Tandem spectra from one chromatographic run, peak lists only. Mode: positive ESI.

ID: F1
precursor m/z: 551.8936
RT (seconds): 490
"MZ","I"
"89.0591","376"
"133.0856","999"
"144.0766","123"
"177.1123","530"
"283.1751","131"
"289.1633","141"
"333.1893","256"
"377.2148","305"
"421.2399","209"
"525.2875","244"
END

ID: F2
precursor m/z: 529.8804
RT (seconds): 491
"MZ","I"
"89.0592","457"
"133.0861","999"
"177.1122","588"
"221.1380","179"
"283.1754","228"
"333.1871","279"
"377.2137","319"
"421.2418","212"
"481.2611","237"
"525.2867","488"
END

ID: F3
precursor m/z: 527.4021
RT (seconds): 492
"MZ","I"
"85.1001","153"
"89.0594","534"
"133.0859","999"
"177.1122","834"
"221.1379","295"
"283.1731","220"
"333.1886","297"
"375.1981","188"
"377.2152","272"
"525.2850","459"
END

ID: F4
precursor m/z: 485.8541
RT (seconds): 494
"MZ","I"
"89.0587","403"
"133.0861","566"
"177.1123","475"
"221.1396","295"
"333.1878","410"
"377.2135","390"
"421.2436","364"
"437.2357","229"
"481.2619","999"
"482.2627","225"
END

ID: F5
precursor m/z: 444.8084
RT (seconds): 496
"MZ","I"
"133.0892","999"
"139.9642","949"
"184.8882","974"
"224.0191","749"
"263.9500","749"
"393.2114","500"
"435.2300","674"
"437.2345","874"
"444.8029","549"
END

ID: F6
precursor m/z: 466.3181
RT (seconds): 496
"MZ","I"
"133.0840","184"
"177.1144","123"
"333.1867","155"
"377.2097","152"
"378.2248","115"
"393.2071","167"
"437.2306","300"
"441.3169","123"
"464.2585","108"
"466.3180","999"
END

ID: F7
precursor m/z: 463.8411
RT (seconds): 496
"MZ","I"
"133.0828","483"
"177.1125","443"
"221.1422","304"
"289.1591","245"
"334.2064","251"
"375.1979","298"
"377.2147","496"
"378.2102","258"
"437.2342","999"
"438.2303","331"
END

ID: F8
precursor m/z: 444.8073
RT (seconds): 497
"MZ","I"
"90.9750","612"
"100.1136","693"
"138.0625","714"
"147.0129","652"
"183.0650","612"
"195.9702","795"
"399.2404","714"
"400.2360","816"
"442.9393","693"
"444.8075","999"
END

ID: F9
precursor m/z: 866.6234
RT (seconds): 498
"MZ","I"
"124.9978","21"
"125.1292","21"
"133.0797","20"
"175.0946","20"
"212.2438","21"
"342.7641","23"
"664.4622","22"
"862.6791","21"
"864.1364","30"
"866.6222","999"
END

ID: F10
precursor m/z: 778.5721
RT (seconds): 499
"MZ","I"
"777.5690","999"
"777.6970","8"
"778.5724","438"
END

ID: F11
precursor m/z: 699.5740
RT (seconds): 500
"MZ","I"
"675.4382","6"
"676.4435","6"
"697.8645","5"
"699.5732","999"
END

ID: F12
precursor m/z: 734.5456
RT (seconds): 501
"MZ","I"
"733.5427","999"
"734.5463","434"
END

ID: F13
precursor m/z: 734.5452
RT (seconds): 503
"MZ","I"
"155.0987","172"
"191.0696","161"
"211.0935","220"
"255.1192","107"
"306.1308","161"
"327.8543","134"
"698.9319","172"
"734.5483","999"
END

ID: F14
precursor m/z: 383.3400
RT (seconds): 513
"MZ","I"
"170.0315","45"
"184.8912","69"
"207.0797","45"
"216.9231","47"
"319.2087","48"
"338.3885","42"
"381.1750","40"
"381.3348","999"
END

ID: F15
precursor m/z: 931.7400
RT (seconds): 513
"MZ","I"
"97.0988","6"
"197.2258","8"
"253.2893","8"
"254.2921","5"
"311.3322","6"
"312.3365","15"
"370.3781","9"
"931.7411","999"
END

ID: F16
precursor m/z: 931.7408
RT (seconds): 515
"MZ","I"
"113.1348","5"
"226.9502","6"
"254.2908","6"
"311.3300","9"
"312.3326","12"
"369.3723","8"
"928.8002","6"
"929.8035","5"
"931.7411","999"
END

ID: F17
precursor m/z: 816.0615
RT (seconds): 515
"MZ","I"
"117.0913","142"
"389.2552","136"
"390.2588","100"
"429.2819","106"
"447.2967","157"
"563.3755","174"
"621.4144","156"
"680.4696","110"
"814.5397","131"
"816.0605","999"
END

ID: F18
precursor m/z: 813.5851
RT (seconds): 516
"MZ","I"
"115.0748","388"
"117.0935","375"
"233.1738","732"
"389.2500","999"
"447.2942","662"
"505.3319","535"
"563.3757","388"
"621.4182","516"
"679.4590","509"
"737.4949","503"
END

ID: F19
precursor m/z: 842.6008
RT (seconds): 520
"MZ","I"
"117.0893","734"
"175.1330","489"
"233.1768","418"
"313.2014","464"
"389.2488","586"
"447.2913","576"
"559.5187","357"
"621.4185","999"
"679.4578","438"
"737.5016","530"
END

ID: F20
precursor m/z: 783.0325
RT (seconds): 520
"MZ","I"
"87.0446","683"
"117.0930","438"
"184.0751","639"
"203.1260","999"
"261.1689","464"
"319.2073","412"
"341.1963","570"
"417.2501","473"
"418.2445","447"
"475.2888","412"
END

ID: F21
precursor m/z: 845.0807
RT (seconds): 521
"MZ","I"
"175.1337","134"
"233.1770","156"
"291.2209","98"
"447.2926","163"
"505.3351","193"
"506.3428","138"
"563.3830","138"
"622.4288","102"
"679.4630","108"
"845.0820","999"
END

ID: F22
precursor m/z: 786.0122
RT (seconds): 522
"MZ","I"
"87.0425","246"
"247.0126","201"
"301.0928","158"
"473.2678","182"
"559.5175","204"
"649.4205","155"
"769.6684","370"
"770.6641","214"
"783.8842","209"
"786.0129","999"
END

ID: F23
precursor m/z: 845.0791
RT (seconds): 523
"MZ","I"
"332.2186","69"
"389.2512","120"
"447.2951","89"
"503.3206","69"
"505.3323","125"
"563.3734","90"
"621.4155","102"
"622.4235","90"
"737.5018","92"
"845.0805","999"
END

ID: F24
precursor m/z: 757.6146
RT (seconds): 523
"MZ","I"
"118.0959","25"
"160.0009","26"
"184.0742","52"
"195.0683","39"
"220.0906","29"
"557.2819","27"
"560.4974","26"
"755.5311","26"
"755.5809","30"
"757.6147","999"
END

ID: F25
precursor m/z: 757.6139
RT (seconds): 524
"MZ","I"
"85.0993","16"
"147.0179","14"
"184.0761","26"
"215.9977","14"
"318.9263","14"
"395.8620","15"
"468.3317","14"
"559.5500","14"
"755.5859","15"
"757.6152","999"
END

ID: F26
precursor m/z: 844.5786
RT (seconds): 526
"MZ","I"
"157.1227","171"
"389.2483","166"
"447.2922","324"
"505.3368","182"
"621.4203","150"
"622.4184","121"
"679.4581","174"
"795.5458","153"
"842.5773","145"
"844.5800","999"
END

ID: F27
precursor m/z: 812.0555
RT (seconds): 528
"MZ","I"
"87.0433","999"
"117.0901","349"
"145.0860","320"
"203.1260","349"
"233.1765","314"
"261.1689","639"
"417.2405","383"
"475.2860","343"
"700.4833","308"
"809.6602","697"
END

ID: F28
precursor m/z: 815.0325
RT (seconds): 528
"MZ","I"
"87.0451","211"
"88.0472","71"
"203.1264","102"
"341.1928","109"
"649.3971","71"
"766.4937","73"
"811.5881","83"
"812.6691","77"
"813.0598","141"
"815.0342","999"
END

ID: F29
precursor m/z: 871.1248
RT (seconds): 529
"MZ","I"
"117.0903","716"
"175.1336","999"
"233.1751","808"
"291.2166","645"
"313.2006","503"
"448.3056","482"
"505.3378","496"
"563.3765","567"
"679.4620","723"
"853.5939","439"
END

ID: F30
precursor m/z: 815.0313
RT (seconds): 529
"MZ","I"
"87.0421","151"
"203.1250","103"
"204.1344","89"
"261.1767","94"
"417.2487","95"
"533.3339","90"
"534.3184","97"
"649.4216","97"
"813.0626","87"
"815.0355","999"
END

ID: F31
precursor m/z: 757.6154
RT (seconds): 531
"MZ","I"
"757.6152","999"
END

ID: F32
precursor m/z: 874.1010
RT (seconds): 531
"MZ","I"
"175.1331","100"
"233.1748","105"
"429.2838","110"
"447.2936","128"
"505.3313","141"
"563.3752","84"
"621.4190","165"
"679.4575","116"
"738.4976","72"
"874.1014","999"
END

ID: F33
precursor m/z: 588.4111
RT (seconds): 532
"MZ","I"
"115.0747","331"
"117.0915","359"
"371.2398","338"
"390.2473","367"
"438.2910","431"
"447.2875","999"
"467.3085","359"
"487.3339","546"
"561.3691","417"
"586.0521","374"
END

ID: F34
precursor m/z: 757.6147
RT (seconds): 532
"MZ","I"
"757.6151","999"
END

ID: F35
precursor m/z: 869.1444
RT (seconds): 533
"MZ","I"
"99.0836","601"
"115.0754","729"
"117.0905","691"
"175.1326","946"
"313.1964","586"
"447.2929","999"
"505.3354","699"
"563.3715","924"
"621.4182","691"
"679.4639","826"
END

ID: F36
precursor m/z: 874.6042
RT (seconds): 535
"MZ","I"
"117.0910","187"
"175.1315","164"
"389.2553","138"
"506.3398","116"
"563.3711","182"
"621.4149","258"
"679.4568","129"
"737.4943","176"
"795.5463","160"
"874.6025","999"
END

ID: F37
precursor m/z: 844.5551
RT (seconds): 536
"MZ","I"
"87.0444","261"
"145.0828","190"
"203.1308","220"
"319.2144","193"
"417.2421","308"
"457.2722","183"
"475.2902","179"
"841.0518","230"
"841.9064","183"
"844.5605","999"
END

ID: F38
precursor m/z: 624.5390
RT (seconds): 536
"MZ","I"
"331.9495","40"
"393.9691","44"
"415.9713","46"
"455.9868","56"
"475.9886","38"
"477.9863","62"
"540.0032","154"
"558.0198","60"
"622.0287","999"
"623.0305","259"
END

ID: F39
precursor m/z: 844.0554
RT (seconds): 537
"MZ","I"
"87.0444","394"
"203.1276","126"
"204.1300","88"
"261.1685","166"
"341.1948","119"
"475.2853","88"
"591.3820","130"
"765.5002","135"
"842.0573","112"
"844.0577","999"
END

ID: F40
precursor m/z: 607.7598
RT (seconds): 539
"MZ","I"
"313.1995","999"
"371.2429","742"
"389.2540","648"
"438.2834","661"
"447.2986","797"
"467.3160","783"
"496.3253","716"
"503.3118","783"
"505.3318","729"
"605.4400","823"
END

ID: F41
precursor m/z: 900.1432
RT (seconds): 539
"MZ","I"
"115.0726","338"
"117.0911","999"
"175.1339","634"
"233.1741","333"
"291.2355","351"
"389.2539","472"
"447.2934","699"
"505.3369","361"
"563.3771","379"
"621.4210","495"
END

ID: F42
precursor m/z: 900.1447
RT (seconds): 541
"MZ","I"
"117.0912","978"
"175.1333","625"
"233.1770","999"
"302.2078","474"
"313.1985","647"
"389.2502","726"
"447.2911","654"
"505.3370","625"
"563.3754","661"
"679.4570","654"
END

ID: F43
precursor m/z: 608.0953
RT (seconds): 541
"MZ","I"
"117.0911","612"
"175.1346","410"
"233.1811","289"
"371.2372","410"
"389.2543","999"
"429.2800","294"
"447.2921","999"
"505.3356","300"
"545.3725","289"
"563.3782","502"
END

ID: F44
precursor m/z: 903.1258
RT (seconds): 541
"MZ","I"
"117.0920","143"
"175.1334","114"
"331.2219","119"
"389.2520","94"
"447.2929","102"
"622.4196","87"
"737.5036","88"
"795.5355","125"
"901.6124","95"
"903.1245","999"
END

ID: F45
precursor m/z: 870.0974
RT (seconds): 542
"MZ","I"
"87.0425","999"
"117.0909","635"
"175.1330","706"
"200.1210","635"
"203.1263","789"
"233.1769","260"
"261.1686","370"
"291.2183","458"
"341.1948","292"
"417.2440","254"
END

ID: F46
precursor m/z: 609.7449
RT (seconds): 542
"MZ","I"
"175.1375","167"
"380.2477","134"
"389.2480","226"
"447.2950","173"
"503.3238","111"
"505.3304","176"
"525.3543","121"
"554.8727","113"
"563.3729","138"
"609.7420","999"
END

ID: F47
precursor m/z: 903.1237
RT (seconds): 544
"MZ","I"
"117.0909","89"
"175.1325","99"
"233.1777","140"
"389.2518","107"
"447.2944","99"
"448.2993","88"
"679.4556","152"
"795.5383","100"
"901.6095","113"
"903.1217","999"
END

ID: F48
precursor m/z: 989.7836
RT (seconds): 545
"MZ","I"
"137.1002","26"
"158.1272","28"
"311.3310","41"
"312.3286","40"
"320.2057","25"
"368.9833","31"
"370.3714","34"
"987.6925","30"
"987.7836","28"
"989.7828","999"
END

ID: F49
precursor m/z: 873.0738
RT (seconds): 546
"MZ","I"
"87.0433","373"
"157.1196","146"
"203.1301","240"
"341.1956","152"
"417.2488","175"
"457.2719","214"
"533.3319","126"
"591.3598","159"
"870.5919","139"
"873.0772","999"
END

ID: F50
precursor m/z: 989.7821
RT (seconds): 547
"MZ","I"
"103.0440","21"
"118.1023","18"
"253.2950","23"
"307.1877","17"
"311.3365","23"
"369.3725","20"
"433.3730","15"
"580.1719","18"
"985.8365","21"
"989.7815","999"
END

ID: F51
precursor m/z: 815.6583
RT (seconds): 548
"MZ","I"
"85.1030","36"
"177.1139","36"
"215.1465","39"
"273.1937","38"
"283.1174","37"
"339.1510","41"
"433.0086","37"
"436.9085","36"
"813.6433","67"
"815.6572","999"
END

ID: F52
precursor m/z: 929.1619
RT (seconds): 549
"MZ","I"
"117.0916","771"
"175.1321","988"
"215.1487","684"
"233.1781","999"
"234.1801","782"
"291.2151","890"
"371.2401","489"
"372.2383","500"
"737.5056","478"
"795.5410","695"
END

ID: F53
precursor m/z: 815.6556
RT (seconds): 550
"MZ","I"
"99.0803","25"
"131.0317","32"
"216.9232","25"
"317.8797","28"
"436.0222","25"
"609.7513","26"
"811.6738","32"
"811.7364","27"
"813.6423","50"
"815.6579","999"
END

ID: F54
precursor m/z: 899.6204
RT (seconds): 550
"MZ","I"
"87.0443","964"
"99.0807","231"
"117.0900","323"
"157.1224","390"
"200.1197","203"
"203.1264","999"
"233.1752","270"
"417.2494","216"
"897.1417","254"
"899.6261","330"
END

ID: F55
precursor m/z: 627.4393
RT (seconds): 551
"MZ","I"
"117.0899","999"
"175.1330","999"
"255.1582","639"
"372.2469","627"
"389.2502","755"
"390.2531","732"
"409.2652","709"
"438.2903","976"
"447.2949","697"
"505.3335","813"
END

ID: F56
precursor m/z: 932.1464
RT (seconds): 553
"MZ","I"
"117.0914","283"
"175.1348","120"
"295.9008","122"
"505.3308","117"
"563.3774","117"
"679.4590","146"
"738.5153","137"
"795.5369","139"
"902.6107","129"
"932.1455","999"
END

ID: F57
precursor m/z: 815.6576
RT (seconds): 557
"MZ","I"
"815.6572","999"
END

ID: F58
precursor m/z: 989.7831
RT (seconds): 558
"MZ","I"
"253.2911","10"
"254.2917","9"
"311.3324","7"
"312.3366","9"
"369.3717","7"
"370.3719","8"
"371.3669","8"
"985.8326","10"
"986.8340","13"
"989.7835","999"
END

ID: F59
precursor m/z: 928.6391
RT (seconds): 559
"MZ","I"
"87.0442","999"
"101.0975","243"
"117.0908","336"
"200.1199","295"
"203.1307","971"
"204.1307","291"
"233.1728","295"
"261.1686","226"
"707.4464","251"
"928.6440","279"
END

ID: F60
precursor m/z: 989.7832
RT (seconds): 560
"MZ","I"
"113.1318","8"
"169.1933","7"
"254.2901","5"
"311.3319","8"
"369.3748","7"
"370.3795","8"
"985.8310","12"
"986.8314","13"
"987.8365","6"
"989.7823","999"
END

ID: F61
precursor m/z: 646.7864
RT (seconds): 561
"MZ","I"
"117.0903","834"
"175.1364","485"
"233.1736","611"
"389.2557","786"
"409.7686","427"
"447.2916","999"
"448.2982","485"
"505.3329","931"
"506.3365","572"
"561.3547","553"
END

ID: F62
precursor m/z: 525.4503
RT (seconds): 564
"MZ","I"
"133.1419","15"
"213.9826","27"
"223.0925","15"
"235.1349","16"
"237.1086","15"
"297.1184","16"
"337.1223","15"
"522.5964","39"
"523.4327","134"
"525.4490","999"
END

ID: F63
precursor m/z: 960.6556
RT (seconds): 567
"MZ","I"
"87.0428","262"
"203.1286","121"
"256.1640","138"
"261.1730","126"
"399.2390","169"
"679.4738","121"
"737.4997","138"
"957.1500","157"
"958.1708","157"
"960.6459","999"
END

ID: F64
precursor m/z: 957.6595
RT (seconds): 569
"MZ","I"
"87.0443","999"
"117.0911","395"
"175.1349","296"
"203.1286","435"
"233.1725","406"
"255.1402","212"
"291.2095","216"
"591.3636","300"
"707.4532","238"
"957.6635","498"
END

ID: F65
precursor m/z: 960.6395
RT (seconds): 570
"MZ","I"
"87.0461","216"
"186.1199","102"
"200.1745","107"
"203.1283","221"
"295.8976","112"
"399.2401","109"
"417.2460","126"
"690.4350","105"
"766.5182","87"
"960.6381","999"
END

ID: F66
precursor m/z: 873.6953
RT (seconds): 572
"MZ","I"
"87.0436","38"
"129.1599","37"
"168.0392","38"
"181.0904","40"
"206.1378","42"
"240.0737","41"
"416.7739","40"
"785.5177","42"
"871.6833","94"
"873.7007","999"
END

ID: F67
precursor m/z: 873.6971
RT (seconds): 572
"MZ","I"
"111.1165","37"
"157.1237","75"
"163.0936","34"
"311.3267","36"
"312.3289","47"
"353.2318","38"
"764.1864","48"
"870.7419","47"
"871.6758","40"
"873.6954","999"
END

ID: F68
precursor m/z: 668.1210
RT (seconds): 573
"MZ","I"
"117.0904","461"
"234.1754","249"
"311.2941","217"
"313.1931","185"
"331.2088","257"
"380.2437","257"
"389.2444","249"
"487.3148","213"
"545.3633","197"
"668.1231","999"
END

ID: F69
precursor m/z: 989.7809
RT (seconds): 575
"MZ","I"
"117.0906","52"
"198.2319","50"
"203.1262","63"
"261.1655","72"
"331.2092","56"
"447.2887","83"
"505.3279","79"
"563.3907","53"
"987.7063","50"
"989.7830","999"
END

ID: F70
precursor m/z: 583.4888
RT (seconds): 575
"MZ","I"
"239.1240","21"
"251.1270","24"
"282.2818","18"
"333.8716","20"
"368.9460","22"
"380.2255","17"
"514.5668","17"
"580.4940","21"
"581.4750","204"
"583.4899","999"
END

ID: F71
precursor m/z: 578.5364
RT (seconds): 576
"MZ","I"
"85.1010","666"
"85.1212","740"
"99.1198","647"
"117.0930","999"
"141.1637","647"
"165.1269","759"
"195.9726","647"
"352.1453","703"
"369.3731","721"
"423.2301","703"
END

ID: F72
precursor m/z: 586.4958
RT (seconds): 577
"MZ","I"
"583.4900","999"
"584.4930","876"
"586.4977","42"
END

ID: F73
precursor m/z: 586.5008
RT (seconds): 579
"MZ","I"
"583.4910","999"
"584.4946","762"
"586.4990","34"
END

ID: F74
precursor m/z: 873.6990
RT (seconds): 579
"MZ","I"
"311.3347","6"
"369.3715","7"
"370.3757","10"
"871.7407","5"
"873.6998","999"
END

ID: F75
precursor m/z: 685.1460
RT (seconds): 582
"MZ","I"
"87.0427","596"
"117.0909","467"
"175.1332","588"
"229.1426","354"
"233.1778","999"
"389.2523","419"
"439.2887","354"
"447.2963","363"
"495.2691","322"
"679.4526","475"
END

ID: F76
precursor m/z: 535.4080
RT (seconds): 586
"MZ","I"
"149.0925","92"
"177.0847","79"
"204.1073","84"
"229.0822","92"
"233.0325","119"
"282.2829","134"
"300.3095","84"
"302.8197","87"
"461.3592","79"
"535.4072","999"
END

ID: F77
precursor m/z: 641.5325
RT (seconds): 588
"MZ","I"
"641.5328","999"
END

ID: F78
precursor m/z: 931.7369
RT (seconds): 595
"MZ","I"
"117.0938","82"
"125.1316","66"
"206.1407","74"
"290.2282","66"
"385.8345","68"
"391.2043","70"
"603.9379","72"
"928.8148","74"
"929.7162","105"
"931.7381","999"
END

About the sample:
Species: Homo sapiens
Instrument: maXis
Preparation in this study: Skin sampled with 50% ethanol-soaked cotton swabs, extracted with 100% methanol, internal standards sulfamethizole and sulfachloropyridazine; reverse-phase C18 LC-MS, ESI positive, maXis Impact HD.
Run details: treatment: immunosuppressant therapy after organ transplant; extract: methanol 100%; material: axilla skin swab; side: Right; method: reverse phase C18, ESI positive, maXis Impact HD; time: lab visit; clinical group: transplant recipients, chronic illness
Dataset: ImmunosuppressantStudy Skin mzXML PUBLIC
